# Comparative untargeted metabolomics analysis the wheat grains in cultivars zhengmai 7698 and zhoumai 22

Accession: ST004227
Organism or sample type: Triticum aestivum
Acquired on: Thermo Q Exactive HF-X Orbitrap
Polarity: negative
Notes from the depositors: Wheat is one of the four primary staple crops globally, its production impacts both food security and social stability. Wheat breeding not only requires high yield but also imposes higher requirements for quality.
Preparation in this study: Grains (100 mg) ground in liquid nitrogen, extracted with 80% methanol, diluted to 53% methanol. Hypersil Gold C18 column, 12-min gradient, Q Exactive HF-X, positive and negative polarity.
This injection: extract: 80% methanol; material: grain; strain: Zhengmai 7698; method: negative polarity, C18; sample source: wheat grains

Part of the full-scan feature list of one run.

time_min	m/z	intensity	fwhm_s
6.38	515.0514	2.3e6	20
6.38	517.0112	2.3e6	42
6.38	535.0215	2.3e6	48
6.38	471.0271	2.1e6	56
6.38	533.1961	1.8e6	4
6.38	557.0249	1.8e6	39
6.38	209.1179	1.7e6	4
6.38	443.0336	1.7e6	63
6.38	567.0281	1.7e6	38
6.38	446.9896	1.6e6	58
6.38	529.0110	1.6e6	40
6.38	535.3116	1.6e6	3
6.38	366.9836	1.5e6	50
6.38	334.9775	1.5e6	16
6.38	326.2057	1.5e6	7
6.38	559.0415	1.4e6	21
6.38	448.9861	1.4e6	34
6.38	473.0430	1.2e6	6
6.39	373.1633	5.9e6	3
6.39	433.0113	5.7e6	45
6.39	487.0205	4.9e6	33
6.39	421.0114	4.8e6	42
6.39	505.0114	4.5e6	31
6.39	331.0011	4.2e6	58
6.39	370.9948	4.2e6	46
6.39	519.0268	4.0e6	29
6.39	380.9983	4.0e6	57
6.39	440.9984	4.0e6	50
6.39	415.0016	4.0e6	48
6.39	471.0082	3.8e6	43
6.39	406.9955	3.6e6	40
6.39	411.0081	3.6e6	65
6.39	350.9888	3.6e6	53
6.39	408.9921	3.5e6	55
6.39	501.0363	3.5e6	28
6.39	477.0177	3.4e6	45
6.39	430.9956	3.4e6	49
6.39	461.0054	3.2e6	56
6.39	537.0177	3.1e6	39
6.39	396.9920	3.1e6	66
6.39	429.0173	3.1e6	52
6.39	463.0021	3.0e6	55
6.39	443.0148	3.0e6	62
6.39	369.0164	3.0e6	42
6.39	340.9852	2.9e6	48
6.39	533.0436	2.9e6	25
6.39	432.9922	2.8e6	52
6.39	503.0150	2.8e6	46
6.39	425.0050	2.8e6	56
6.39	509.0241	2.7e6	39
6.39	404.9983	2.7e6	59
6.39	485.0047	2.7e6	51
6.39	443.1667	2.6e6	3
6.39	479.0146	2.6e6	59
6.39	459.0272	2.6e6	52
6.39	459.0088	2.6e6	63
6.39	235.1339	2.6e6	4
6.39	493.0119	2.5e6	56
6.39	466.9960	2.5e6	50
6.39	533.0054	2.5e6	46
6.39	491.0153	2.5e6	65
6.39	439.0203	2.5e6	58
6.39	579.0289	2.4e6	38
6.39	481.0300	2.4e6	43
6.39	493.2400	2.4e6	10
6.39	468.9925	2.3e6	55
6.39	464.9986	2.3e6	64
6.39	525.0185	2.3e6	51
6.39	488.9989	2.3e6	57
6.39	469.0113	2.3e6	68
6.39	523.0021	2.3e6	50
6.39	511.0398	2.2e6	35
6.39	289.1810	2.1e6	5
6.39	489.0180	2.1e6	58
6.39	475.0018	2.1e6	62
6.39	531.0085	2.0e6	50
6.39	364.9857	2.0e6	63
6.39	521.0053	2.0e6	44
6.39	493.0307	1.9e6	59
6.39	476.9992	1.9e6	71
6.39	444.9927	1.9e6	69
6.39	541.0316	1.9e6	41
6.39	583.0421	1.9e6	33
6.39	458.9893	1.9e6	61
6.39	507.0278	1.9e6	56
6.39	543.0471	1.9e6	34
6.39	171.1019	1.8e6	9
6.39	545.0055	1.8e6	42
6.39	433.0300	1.8e6	66
6.39	489.0372	1.7e6	49
6.39	487.0015	1.7e6	57
6.39	611.0363	1.6e6	29
6.39	499.0403	1.6e6	36
6.39	455.0339	1.6e6	64
6.39	483.0266	1.5e6	30
6.39	543.0086	1.5e6	42
6.39	587.0145	1.5e6	42
6.39	561.2277	1.5e6	3
6.39	465.0535	1.4e6	18
6.39	470.9886	1.4e6	39
